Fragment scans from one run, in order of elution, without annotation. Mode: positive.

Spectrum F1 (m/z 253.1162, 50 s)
86.0990 (237), 109.1052 (201), 118.1010 (207), 139.0551 (201), 166.0560 (172), 166.1201 (183), 234.1152 (189), 237.0005 (177)
237.1477 (160), 253.1180 (1000)

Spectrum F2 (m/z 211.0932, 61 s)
104.0522 (223), 105.0356 (215), 137.0616 (215), 149.0606 (1000), 149.1005 (223), 152.1138 (231), 158.0407 (223), 169.0488 (273)
195.1172 (223), 211.0917 (504)

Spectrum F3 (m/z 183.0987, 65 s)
99.0454 (222), 141.9561 (246), 155.1026 (206), 159.9676 (683), 165.0514 (222), 167.0453 (310), 167.0694 (428), 173.0465 (286)
177.9813 (230), 183.0975 (1000)

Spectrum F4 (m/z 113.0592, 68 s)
94.0656 (250), 113.0590 (1000)

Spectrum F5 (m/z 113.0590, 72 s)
95.0494 (169), 113.0592 (1000)

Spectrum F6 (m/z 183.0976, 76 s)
119.0495 (52), 123.0438 (94), 125.0564 (41), 137.0598 (161), 147.0451 (44), 157.0853 (41), 159.9683 (46), 165.0550 (134)
167.0965 (52), 183.0992 (1000)

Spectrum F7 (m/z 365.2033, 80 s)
137.0622 (119), 146.0683 (105), 159.1364 (119), 180.0423 (101), 183.0976 (133), 188.0702 (1000), 189.0749 (192), 205.0977 (650)
240.0297 (112), 256.1791 (126)

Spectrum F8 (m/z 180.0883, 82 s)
116.0111 (1000), 125.0700 (780), 126.0720 (756), 162.0234 (732), 163.0390 (683), 171.0797 (829)

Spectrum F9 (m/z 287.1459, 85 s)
89.0583 (283), 113.0594 (1000), 114.0631 (244), 117.0687 (244), 128.0474 (283), 133.0921 (291), 163.1152 (260), 175.0195 (220)
196.1169 (228), 225.0868 (260)

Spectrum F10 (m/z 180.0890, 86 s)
124.0519 (590), 125.0921 (667), 126.1032 (846), 142.0627 (590), 150.9735 (718), 162.0131 (718), 162.0815 (897), 165.0871 (615)
171.0845 (1000), 180.0906 (744)

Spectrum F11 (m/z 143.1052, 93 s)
85.0672 (207), 97.0675 (257), 97.1033 (364), 107.0657 (136), 107.0850 (221), 125.0610 (171), 125.0972 (1000), 125.1389 (221)
126.0965 (171), 143.1044 (686)

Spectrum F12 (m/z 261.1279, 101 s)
113.0634 (193), 127.0734 (216), 132.1036 (188), 170.0572 (176), 226.1096 (250), 227.0869 (188), 231.0444 (182), 233.0678 (176)
243.0579 (239), 261.1305 (1000)

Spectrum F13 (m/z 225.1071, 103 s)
90.0834 (182), 113.0633 (175), 123.0469 (227), 125.0586 (227), 145.0140 (169), 183.9834 (195), 195.0721 (221), 207.1010 (227)
207.1411 (201), 225.1091 (1000)

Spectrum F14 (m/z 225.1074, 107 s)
88.9850 (256), 99.0474 (248), 107.0513 (248), 137.0567 (198), 157.0855 (124), 160.1227 (215), 166.9680 (289), 207.0955 (223)
211.0838 (240), 225.1099 (1000)

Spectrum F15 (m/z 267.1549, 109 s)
81.0709 (457), 136.0724 (475), 161.1021 (644), 199.0253 (441), 209.0347 (475), 209.1067 (475), 230.9145 (644), 249.1224 (424)
249.1583 (441), 267.1582 (1000)

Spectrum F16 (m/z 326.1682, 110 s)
105.0294 (166), 123.0426 (171), 159.0811 (183), 181.0565 (177), 220.0451 (177), 235.1368 (166), 253.1568 (194), 264.1535 (211)
309.1352 (206), 326.1686 (1000)

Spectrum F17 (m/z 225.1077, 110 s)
139.0761 (284), 169.1159 (257), 183.1041 (239), 191.1152 (239), 191.1427 (284), 191.1868 (358), 207.0612 (239), 207.0984 (266)
209.1123 (257), 225.1096 (1000)

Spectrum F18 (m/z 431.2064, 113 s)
111.0810 (353), 130.0483 (169), 183.0432 (239), 201.0535 (417), 219.0634 (163), 245.0407 (157), 257.1472 (1000), 258.1498 (169)
269.0811 (155), 275.1645 (601)

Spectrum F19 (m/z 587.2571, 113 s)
169.1366 (236), 213.1024 (229), 243.0039 (229), 251.1014 (243), 257.1490 (257), 261.0759 (243), 275.1572 (364), 297.1353 (386)
310.1269 (243), 313.1136 (1000)

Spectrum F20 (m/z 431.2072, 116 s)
111.0811 (644), 147.0757 (302), 219.0658 (263), 243.0626 (249), 257.1508 (1000), 258.1507 (259), 268.0935 (254), 275.1607 (419)
287.1230 (249), 330.1132 (293)

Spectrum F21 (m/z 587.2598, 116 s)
201.0614 (162), 237.0858 (169), 257.1583 (232), 275.1593 (190), 297.1387 (225), 313.1145 (1000), 315.1108 (183), 316.1129 (169)
329.1117 (423), 341.0794 (204)

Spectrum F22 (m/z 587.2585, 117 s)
183.0421 (237), 193.0886 (209), 275.1623 (187), 309.1291 (230), 313.1168 (1000), 314.1146 (374), 315.1183 (194), 323.0811 (201)
372.1011 (245), 587.2505 (194)

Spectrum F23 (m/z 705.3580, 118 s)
111.0801 (139), 252.0907 (137), 257.1484 (645), 275.1591 (751), 276.1642 (161), 415.1142 (235), 459.1730 (245), 501.1889 (261)
587.2618 (1000), 588.2653 (194)

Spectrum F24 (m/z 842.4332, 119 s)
257.1487 (225), 275.1588 (459), 276.1625 (68), 279.1310 (57), 297.1418 (1000), 298.1456 (76), 501.1858 (64), 571.2944 (126)
587.2606 (382), 588.2631 (117)

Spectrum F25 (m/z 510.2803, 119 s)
111.0802 (171), 129.0668 (116), 147.0755 (70), 236.1324 (130), 240.1243 (63), 257.1488 (850), 258.1532 (119), 275.1594 (1000)
276.1617 (185), 297.1423 (64)

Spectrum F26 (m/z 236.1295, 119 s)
76.0219 (354), 97.1014 (632), 113.0613 (299), 115.1096 (222), 122.0281 (1000), 123.0280 (222), 124.0209 (236), 132.1357 (201)
200.1307 (188), 228.1084 (472)

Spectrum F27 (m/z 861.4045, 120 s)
201.0538 (179), 275.1624 (211), 310.1066 (167), 329.1139 (336), 353.1082 (182), 415.1167 (205), 459.1668 (182), 501.1881 (259)
587.2593 (1000), 588.2658 (500)

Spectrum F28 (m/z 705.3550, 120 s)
257.1476 (534), 258.1545 (254), 275.1603 (534), 329.1168 (171), 355.0900 (156), 371.1229 (177), 415.1253 (165), 501.1923 (239)
587.2590 (1000), 588.2592 (280)

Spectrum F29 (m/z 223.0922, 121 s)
119.0051 (24), 139.0384 (83), 159.9614 (87), 179.0735 (94), 183.0986 (91), 205.0767 (130), 207.1413 (102), 223.0926 (1000)

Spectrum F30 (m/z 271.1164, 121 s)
155.1074 (102), 184.0739 (104), 186.0900 (127), 194.0584 (91), 212.0698 (180), 226.1015 (132), 228.1139 (86), 235.1398 (91)
255.0836 (84), 271.1179 (1000)

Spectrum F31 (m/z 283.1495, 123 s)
119.0874 (118), 139.0547 (127), 185.0410 (131), 247.1279 (106), 251.0788 (131), 257.1453 (110), 263.1097 (122), 265.1326 (159)
267.1468 (110), 283.1520 (1000)

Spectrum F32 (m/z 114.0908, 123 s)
97.2479 (136), 114.0897 (1000)

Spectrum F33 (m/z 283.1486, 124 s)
135.0774 (86), 137.0612 (92), 163.0413 (71), 164.0217 (71), 165.0896 (92), 223.0833 (89), 251.0847 (151), 265.1436 (131)
273.1303 (92), 283.1487 (1000)

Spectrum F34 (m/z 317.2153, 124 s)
84.0837 (170), 115.0861 (174), 137.0729 (136), 139.0407 (140), 158.0503 (153), 201.1094 (140), 227.1768 (162), 302.1752 (145)
310.0635 (243), 317.2173 (1000)

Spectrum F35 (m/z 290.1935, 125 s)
85.0287 (79), 123.0452 (125), 139.0384 (253), 145.0500 (97), 147.0437 (26), 165.0538 (70), 207.0659 (41), 249.0795 (25)
276.0875 (26), 290.1956 (1000)

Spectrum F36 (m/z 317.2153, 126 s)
111.0811 (91), 127.0878 (49), 128.0699 (56), 129.1028 (46), 130.0859 (55), 172.1111 (144), 189.1295 (73), 281.1269 (45)
282.1789 (90), 317.2181 (1000)

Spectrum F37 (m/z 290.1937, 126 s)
85.0288 (887), 123.0438 (377), 143.0402 (408), 144.1044 (1000), 145.0488 (1000), 199.1012 (459), 204.1202 (541), 252.9763 (337)
272.1311 (428), 274.0531 (337)

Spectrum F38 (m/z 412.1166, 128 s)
122.0252 (245), 136.0613 (356), 162.0447 (476), 177.0335 (279), 189.0233 (176), 234.0809 (674), 236.0985 (283), 281.0988 (494)
298.0520 (236), 412.1222 (1000)

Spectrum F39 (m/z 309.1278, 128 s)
99.0792 (667), 112.0811 (644), 133.0646 (1000), 169.0979 (689), 181.0861 (667), 183.0989 (644), 207.1187 (600), 268.1609 (667)
273.0716 (622), 283.0871 (644)

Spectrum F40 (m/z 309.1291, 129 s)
101.0972 (121), 145.0500 (121), 149.0977 (113), 161.0538 (117), 161.0993 (172), 172.0523 (121), 193.0692 (117), 211.1126 (117)
229.0929 (145), 309.1294 (1000)

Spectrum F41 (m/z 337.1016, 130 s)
137.0612 (235), 153.0606 (302), 185.0764 (311), 187.1385 (269), 195.0889 (235), 206.0478 (235), 208.8472 (260), 214.1326 (286)
219.1595 (302), 337.1032 (1000)

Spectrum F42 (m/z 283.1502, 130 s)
99.0433 (212), 138.0562 (263), 147.1104 (234), 156.1359 (212), 207.0963 (292), 221.0593 (212), 249.1516 (226), 257.1424 (248)
267.1374 (234), 283.1496 (1000)

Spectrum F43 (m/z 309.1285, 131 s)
161.1322 (98), 162.0841 (76), 197.0577 (86), 207.0582 (79), 229.0267 (83), 236.0660 (98), 277.0511 (86), 279.0369 (89)
299.0780 (92), 309.1314 (1000)

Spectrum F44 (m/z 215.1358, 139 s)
81.0689 (291), 99.0354 (418), 123.0823 (327), 129.0317 (318), 155.0851 (282), 155.1083 (409), 182.0868 (354), 197.0828 (345)
197.1233 (318), 215.1358 (1000)

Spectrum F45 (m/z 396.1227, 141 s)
122.0254 (193), 168.1012 (253), 177.0312 (291), 211.0172 (484), 218.0847 (582), 219.0796 (277), 235.0187 (221), 298.0498 (310)
299.0637 (239), 396.1236 (1000)

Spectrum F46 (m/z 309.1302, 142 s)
123.1150 (155), 130.0515 (117), 139.0712 (125), 153.0137 (121), 155.1073 (121), 163.0208 (121), 195.1008 (151), 227.1047 (197)
307.1247 (189), 309.1320 (1000)

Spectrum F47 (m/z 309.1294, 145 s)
81.0689 (125), 147.1273 (187), 167.1172 (152), 184.0796 (113), 211.1328 (109), 234.1117 (128), 249.1049 (109), 253.1851 (109)
263.1391 (148), 309.1315 (1000)

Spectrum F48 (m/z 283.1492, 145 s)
99.0433 (159), 143.0662 (155), 165.0947 (145), 173.0228 (174), 181.1019 (145), 207.1031 (203), 211.0981 (150), 241.0086 (319)
265.1405 (213), 283.1494 (1000)

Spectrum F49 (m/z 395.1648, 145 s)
107.0842 (97), 162.0205 (94), 187.0622 (244), 193.0775 (97), 209.0771 (1000), 210.0860 (115), 211.0923 (135), 223.0595 (94)
310.1127 (97), 323.1420 (118)

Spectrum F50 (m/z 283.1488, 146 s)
77.0604 (138), 85.1022 (127), 99.0455 (138), 147.0744 (165), 177.0197 (123), 177.0885 (123), 181.0619 (123), 249.1503 (215)
265.1394 (188), 283.1512 (1000)

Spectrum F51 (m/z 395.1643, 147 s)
86.0916 (104), 156.0784 (107), 162.0158 (167), 221.1070 (110), 237.1031 (128), 253.0841 (110), 264.1160 (98), 393.0974 (110)
393.1642 (140), 393.2089 (1000)

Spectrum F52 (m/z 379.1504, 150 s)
128.0732 (99), 181.0914 (115), 205.0993 (230), 249.0892 (1000), 250.0969 (103), 255.0648 (103), 317.1504 (125), 361.1439 (204)
362.1445 (123), 379.1493 (152)

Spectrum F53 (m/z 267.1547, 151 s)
108.0882 (643), 112.0430 (554), 124.0764 (571), 144.0088 (661), 155.1150 (589), 175.0986 (732), 176.0829 (607), 231.1246 (804)
249.1094 (678), 249.1483 (1000)

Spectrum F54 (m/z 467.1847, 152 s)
120.1439 (55), 255.0961 (53), 265.1441 (73), 268.1765 (53), 283.1133 (59), 291.0866 (83), 372.1277 (65), 447.2234 (64)
449.1769 (101), 467.1879 (1000)

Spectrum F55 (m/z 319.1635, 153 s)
85.0277 (101), 130.0627 (96), 147.0753 (105), 164.9668 (74), 176.0695 (107), 250.0766 (92), 260.0890 (168), 283.1562 (99)
301.1676 (76), 319.1651 (1000)

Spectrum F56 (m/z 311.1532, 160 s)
93.0679 (147), 123.0780 (131), 155.0679 (163), 161.0995 (151), 278.1264 (131), 293.1895 (131), 295.1341 (184), 309.1288 (861)
309.1660 (135), 311.1567 (1000)

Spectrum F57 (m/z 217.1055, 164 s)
89.0605 (78), 111.0440 (156), 112.0505 (46), 155.0692 (212), 173.0813 (434), 174.0667 (51), 174.0859 (45), 189.0919 (39)
199.0959 (99), 217.1078 (1000)

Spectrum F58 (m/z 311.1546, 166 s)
120.0809 (120), 149.0591 (86), 151.0359 (107), 167.1035 (93), 204.1403 (109), 207.0672 (89), 293.1460 (98), 294.1322 (93)
309.1344 (186), 311.1585 (1000)

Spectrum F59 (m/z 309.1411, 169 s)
139.0488 (76), 163.1404 (85), 189.1286 (85), 193.0928 (74), 247.1499 (72), 265.1780 (81), 291.1342 (111), 293.1629 (68)
307.2014 (72), 309.1400 (1000)

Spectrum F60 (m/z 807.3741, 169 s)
251.1061 (138), 257.1506 (158), 269.1161 (227), 287.1287 (178), 337.1400 (142), 354.1686 (109), 463.2603 (107), 507.2458 (141)
551.2365 (1000), 552.2424 (388)

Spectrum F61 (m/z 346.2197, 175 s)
85.0270 (89), 99.0809 (66), 153.1270 (67), 163.0758 (84), 167.1032 (105), 177.0888 (82), 221.1155 (89), 232.1198 (135)
269.1368 (130), 346.2226 (1000)

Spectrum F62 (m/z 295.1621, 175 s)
99.0453 (909), 123.0447 (500), 133.0535 (1000), 139.0548 (500), 143.1066 (500), 145.0500 (561), 181.0486 (485), 183.1362 (591)
218.1053 (606), 261.1592 (515)

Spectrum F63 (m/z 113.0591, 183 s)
112.6339 (56), 113.0295 (159), 113.0605 (1000), 113.2328 (84)

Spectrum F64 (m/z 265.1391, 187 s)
124.0410 (69), 125.0583 (145), 147.0840 (92), 180.0692 (69), 181.0807 (75), 185.1191 (108), 209.1161 (224), 227.0679 (71)
249.1432 (90), 265.1412 (1000)

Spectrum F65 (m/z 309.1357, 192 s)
113.0600 (333), 121.0383 (98), 127.0982 (74), 162.0640 (72), 249.1079 (94), 273.1834 (88), 291.1339 (847), 292.1378 (233)
307.1549 (155), 309.1394 (1000)

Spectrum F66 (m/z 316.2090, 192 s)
99.0792 (142), 107.0507 (160), 129.0661 (317), 130.0509 (310), 147.0768 (127), 149.0592 (170), 169.1264 (233), 176.1191 (195)
191.1060 (152), 316.2129 (1000)

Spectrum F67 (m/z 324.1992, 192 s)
85.0305 (228), 93.0698 (234), 105.0702 (234), 113.0599 (1000), 135.0799 (365), 194.0298 (317), 220.0393 (352), 260.2015 (234)
307.1358 (234), 307.1784 (248)

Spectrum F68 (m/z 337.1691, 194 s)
97.0531 (207), 129.0725 (213), 162.0209 (260), 205.0487 (247), 207.1099 (213), 209.1181 (213), 245.1507 (233), 335.1488 (273)
335.1819 (473), 337.1702 (1000)

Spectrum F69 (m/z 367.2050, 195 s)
139.0737 (118), 156.1459 (141), 175.1353 (155), 181.1180 (111), 183.1465 (266), 249.1528 (128), 321.0725 (121), 349.1989 (138)
365.1942 (280), 367.2079 (1000)

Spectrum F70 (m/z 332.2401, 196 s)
121.0492 (132), 125.1009 (132), 153.1245 (269), 160.9871 (218), 197.0826 (152), 230.0687 (346), 267.0552 (245), 285.0700 (171)
292.1340 (140), 332.2416 (1000)

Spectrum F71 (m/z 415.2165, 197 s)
97.0634 (98), 125.0608 (101), 167.0714 (117), 173.0596 (188), 189.1131 (117), 211.0966 (103), 233.0773 (1000), 234.0788 (103)
381.1869 (101), 387.1407 (174)

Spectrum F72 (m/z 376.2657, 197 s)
85.0266 (73), 135.1184 (61), 137.1334 (94), 145.0500 (122), 147.0813 (56), 151.1521 (56), 171.1390 (55), 335.1762 (60)
374.2541 (142), 376.2688 (1000)

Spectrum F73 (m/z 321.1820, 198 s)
116.0143 (232), 144.0104 (293), 162.0209 (1000), 163.0244 (152), 164.0148 (163), 181.0856 (138), 304.1549 (446), 304.2173 (170)
305.1596 (192), 321.1841 (605)

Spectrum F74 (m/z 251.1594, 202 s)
156.0963 (129), 163.1127 (149), 179.0710 (129), 193.1220 (120), 199.0618 (120), 199.0843 (129), 200.9996 (125), 206.1538 (129)
235.0912 (129), 251.1607 (1000)

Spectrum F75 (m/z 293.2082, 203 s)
123.0932 (564), 127.1136 (564), 144.0085 (645), 151.0492 (581), 162.0535 (581), 179.0475 (1000), 189.1104 (581), 195.0832 (661)
212.1756 (581), 277.1581 (774)

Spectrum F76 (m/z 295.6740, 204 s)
85.0136 (270), 95.0859 (319), 99.0811 (362), 100.0843 (255), 108.0898 (319), 129.0629 (369), 137.0958 (340), 162.0231 (1000)
256.1563 (291), 277.1450 (305)

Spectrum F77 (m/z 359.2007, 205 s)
135.0793 (199), 161.1291 (247), 177.1275 (217), 223.1331 (398), 225.0799 (193), 227.7739 (199), 342.2527 (205), 343.1818 (211)
357.1483 (253), 359.2023 (1000)

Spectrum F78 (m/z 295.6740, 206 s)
76.0200 (340), 76.0374 (369), 99.0838 (427), 129.0654 (456), 144.0114 (514), 151.0752 (388), 162.1093 (650), 225.0912 (1000)
231.0540 (408), 279.1435 (369)

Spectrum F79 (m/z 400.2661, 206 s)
85.0248 (355), 135.0795 (270), 192.0243 (296), 194.0719 (237), 203.1931 (250), 241.1349 (237), 345.2255 (290), 367.2155 (237)
398.2540 (566), 400.2696 (1000)

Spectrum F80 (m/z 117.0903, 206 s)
75.0439 (122), 87.0437 (122), 89.0582 (254), 99.0788 (160), 114.9877 (105), 117.0895 (1000)

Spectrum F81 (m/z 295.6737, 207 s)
93.0601 (289), 99.0802 (391), 111.0796 (305), 116.0161 (414), 129.0610 (273), 151.0616 (312), 162.0218 (1000), 213.1865 (281)
233.1650 (289), 279.1340 (391)

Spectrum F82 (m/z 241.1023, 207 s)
97.0655 (352), 148.0466 (420), 154.1218 (454), 181.1180 (375), 187.0268 (352), 203.1026 (466), 207.1374 (534), 232.0716 (477)
234.1300 (363), 241.1047 (1000)

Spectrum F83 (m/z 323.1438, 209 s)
113.0914 (183), 119.0830 (189), 125.0607 (213), 143.1064 (201), 179.0572 (232), 205.1223 (250), 244.1066 (207), 265.1097 (219)
307.1833 (207), 323.1453 (1000)

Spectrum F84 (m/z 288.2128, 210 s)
113.0580 (214), 113.0968 (255), 139.0520 (248), 139.1071 (207), 160.0716 (228), 167.1398 (228), 171.1100 (228), 173.1330 (207)
233.1581 (269), 288.2151 (1000)

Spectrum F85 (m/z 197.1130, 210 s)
122.0193 (161), 123.0784 (148), 134.0651 (148), 139.1089 (161), 140.0683 (198), 151.0820 (290), 166.0756 (185), 167.0111 (173)
181.1173 (173), 197.1138 (1000)

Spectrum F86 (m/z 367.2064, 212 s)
115.0772 (406), 151.0367 (324), 248.1114 (342), 251.1295 (351), 258.1133 (441), 261.0523 (324), 349.1973 (441), 357.0969 (414)
365.1923 (487), 367.2064 (1000)

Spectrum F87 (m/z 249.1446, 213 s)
94.0770 (89), 99.0432 (113), 161.0990 (103), 162.0660 (137), 187.0959 (89), 198.0874 (148), 209.1146 (96), 231.1347 (96)
232.1274 (110), 249.1466 (1000)

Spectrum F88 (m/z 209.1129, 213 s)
111.0815 (159), 133.1000 (480), 137.0966 (130), 149.0367 (159), 153.0902 (195), 154.1033 (199), 173.1236 (199), 191.1460 (325)
192.1485 (134), 209.1120 (1000)

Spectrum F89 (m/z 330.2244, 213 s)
85.0266 (357), 110.1076 (257), 145.0642 (279), 149.0608 (486), 151.0687 (271), 169.1201 (371), 187.1136 (286), 271.1522 (271)
297.2086 (314), 330.2275 (1000)

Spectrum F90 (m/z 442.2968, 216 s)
191.1066 (302), 213.1666 (294), 228.0982 (484), 233.0826 (484), 272.1436 (389), 329.1173 (349), 331.1315 (1000), 375.2457 (365)
406.2201 (302), 442.2949 (563)

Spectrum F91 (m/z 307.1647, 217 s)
107.0465 (489), 117.0167 (267), 125.0607 (274), 129.0911 (311), 162.0217 (452), 165.0586 (267), 179.0437 (333), 191.1532 (274)
291.2018 (281), 307.1664 (1000)

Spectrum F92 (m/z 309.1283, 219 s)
85.0303 (250), 99.0808 (451), 162.0197 (354), 163.0190 (250), 169.0870 (219), 207.1438 (232), 220.1629 (213), 251.1283 (305)
291.1537 (219), 309.1311 (1000)

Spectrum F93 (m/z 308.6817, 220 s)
99.0795 (475), 103.0752 (426), 116.0109 (404), 121.1021 (411), 125.0944 (355), 161.1373 (340), 162.0196 (1000), 291.2127 (326)
293.2218 (319), 307.1627 (326)

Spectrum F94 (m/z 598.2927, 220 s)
167.0672 (438), 184.0718 (1000), 209.1554 (125), 236.0905 (125), 279.0902 (129), 318.2065 (195), 333.1562 (125), 389.1605 (151)
416.1525 (143), 598.2959 (500)

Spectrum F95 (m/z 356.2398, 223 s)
91.0519 (55), 104.1131 (55), 149.1323 (80), 167.1461 (93), 179.0521 (60), 183.1022 (55), 184.0713 (151), 297.1714 (57)
354.2222 (65), 356.2417 (1000)

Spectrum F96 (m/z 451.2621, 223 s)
145.0980 (289), 202.2378 (239), 221.1540 (226), 245.1396 (321), 300.1464 (277), 431.2301 (233), 432.2327 (289), 433.2097 (245)
449.2502 (705), 451.2642 (1000)

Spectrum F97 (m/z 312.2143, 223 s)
177.1306 (530), 184.0728 (370), 193.1587 (1000), 194.1594 (440), 211.0807 (440), 252.2100 (380), 257.1902 (380), 275.2014 (590)
293.2104 (780), 294.2107 (560)

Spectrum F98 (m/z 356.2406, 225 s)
76.0218 (152), 97.0654 (181), 99.0802 (184), 162.0218 (216), 179.0430 (142), 184.0737 (1000), 221.1213 (129), 258.1081 (174)
297.1693 (142), 356.2434 (377)

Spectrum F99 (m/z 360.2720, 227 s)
101.0993 (58), 163.1325 (53), 163.1515 (49), 167.0686 (64), 179.0489 (70), 181.1541 (66), 205.1342 (53), 223.0656 (50)
281.1815 (53), 360.2732 (1000)

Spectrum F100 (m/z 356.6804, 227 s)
99.0800 (216), 104.1074 (532), 116.0146 (192), 162.0226 (272), 162.0416 (248), 179.0502 (728), 184.0731 (1000), 253.1775 (192)
258.1102 (176), 356.6857 (212)

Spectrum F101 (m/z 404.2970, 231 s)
85.0290 (56), 145.0481 (49), 217.1411 (48), 227.1286 (86), 231.1187 (60), 243.1237 (98), 246.1397 (52), 385.2268 (86)
387.2034 (145), 404.3005 (1000)

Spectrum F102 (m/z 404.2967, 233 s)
167.1068 (135), 171.1000 (124), 203.1273 (166), 213.1149 (227), 243.1186 (385), 385.2232 (201), 387.1923 (166), 388.2102 (185)
402.2793 (214), 404.3008 (1000)

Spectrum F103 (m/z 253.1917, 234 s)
91.0538 (277), 145.1054 (248), 153.0580 (248), 157.0854 (241), 167.1104 (234), 171.1105 (248), 175.0904 (234), 197.1304 (312)
227.1228 (241), 253.1938 (1000)

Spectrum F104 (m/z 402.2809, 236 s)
99.0452 (132), 125.0596 (162), 143.1018 (149), 215.1331 (149), 229.1078 (149), 241.1444 (154), 295.1473 (140), 330.1130 (140)
331.2321 (132), 402.2849 (1000)

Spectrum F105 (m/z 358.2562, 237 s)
85.0285 (90), 95.0862 (96), 125.0972 (135), 151.1202 (76), 179.1387 (123), 184.0698 (114), 195.1370 (90), 215.1652 (76)
356.2373 (148), 358.2559 (1000)

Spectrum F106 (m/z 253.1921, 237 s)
124.0851 (137), 133.1025 (194), 135.0942 (147), 150.0962 (175), 157.0998 (180), 171.1223 (156), 181.0990 (156), 181.1258 (204)
183.0965 (152), 253.1951 (1000)

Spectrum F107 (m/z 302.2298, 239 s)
109.0964 (213), 113.0606 (170), 119.0854 (181), 130.0516 (229), 137.0629 (160), 141.1314 (165), 157.1005 (207), 285.1812 (160)
294.1732 (154), 302.2315 (1000)

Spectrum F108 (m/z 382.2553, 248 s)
85.0280 (67), 97.0281 (38), 99.0809 (46), 133.0665 (34), 193.1624 (59), 221.1520 (36), 231.1560 (35), 239.1599 (35)
285.0834 (35), 382.2588 (1000)

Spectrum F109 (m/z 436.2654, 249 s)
85.0303 (155), 107.0848 (194), 144.1013 (127), 212.0827 (135), 240.1465 (119), 296.1127 (175), 341.2372 (119), 399.2462 (151)
401.2117 (119), 436.2690 (1000)

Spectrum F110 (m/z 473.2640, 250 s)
99.0794 (114), 163.1132 (120), 179.0479 (106), 241.1898 (98), 259.2047 (192), 277.2155 (259), 278.2189 (113), 295.2244 (285)
456.2426 (188), 473.2647 (1000)

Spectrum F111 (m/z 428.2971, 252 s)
85.0580 (135), 99.0801 (87), 130.0493 (97), 149.0928 (100), 204.1132 (90), 207.1739 (135), 337.2031 (87), 393.2787 (92)
411.2946 (97), 428.3000 (1000)

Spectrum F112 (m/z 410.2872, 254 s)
86.0323 (151), 122.1032 (180), 215.1825 (180), 223.0980 (155), 255.0835 (151), 255.2101 (410), 273.2210 (314), 353.1703 (289)
408.2783 (176), 410.2881 (1000)

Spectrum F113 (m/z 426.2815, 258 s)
94.0348 (97), 107.0853 (92), 144.0948 (105), 158.0755 (92), 163.0389 (105), 223.1739 (130), 225.1585 (102), 233.1683 (92)
355.1878 (97), 426.2839 (1000)

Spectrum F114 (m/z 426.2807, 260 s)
117.0686 (344), 125.1055 (360), 157.0629 (312), 253.0932 (288), 289.1296 (392), 373.2928 (288), 375.2552 (328), 409.2163 (376)
424.1674 (328), 426.2852 (1000)

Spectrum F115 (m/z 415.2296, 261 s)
91.0633 (243), 97.1034 (250), 125.0975 (549), 139.1112 (250), 163.1125 (347), 227.1240 (417), 243.2023 (264), 279.2318 (299)
341.2560 (264), 415.2306 (1000)

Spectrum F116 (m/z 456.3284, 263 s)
111.0798 (74), 145.0476 (70), 149.1320 (70), 178.0705 (66), 193.1194 (66), 209.1170 (110), 363.2541 (94), 441.2683 (70)
454.3159 (130), 456.3332 (1000)

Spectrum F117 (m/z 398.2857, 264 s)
99.0792 (145), 123.1135 (81), 159.1215 (78), 191.1677 (102), 209.1883 (124), 309.1846 (95), 337.1415 (81), 339.2167 (116)
382.2346 (124), 398.2904 (1000)

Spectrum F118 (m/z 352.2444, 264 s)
91.0521 (279), 155.1176 (360), 163.1561 (250), 180.1387 (235), 194.1391 (250), 223.1551 (228), 293.1820 (272), 294.1738 (228)
318.1074 (250), 352.2463 (1000)

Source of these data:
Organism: Homo sapiens
MS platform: maXis
Preparation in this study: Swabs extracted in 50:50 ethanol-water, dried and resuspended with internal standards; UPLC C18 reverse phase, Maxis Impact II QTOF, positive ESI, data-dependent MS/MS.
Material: skin swab, armpit
Clinical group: healthy
Time: Week 3
Method: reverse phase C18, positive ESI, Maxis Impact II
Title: Lululemon clothes study
Repository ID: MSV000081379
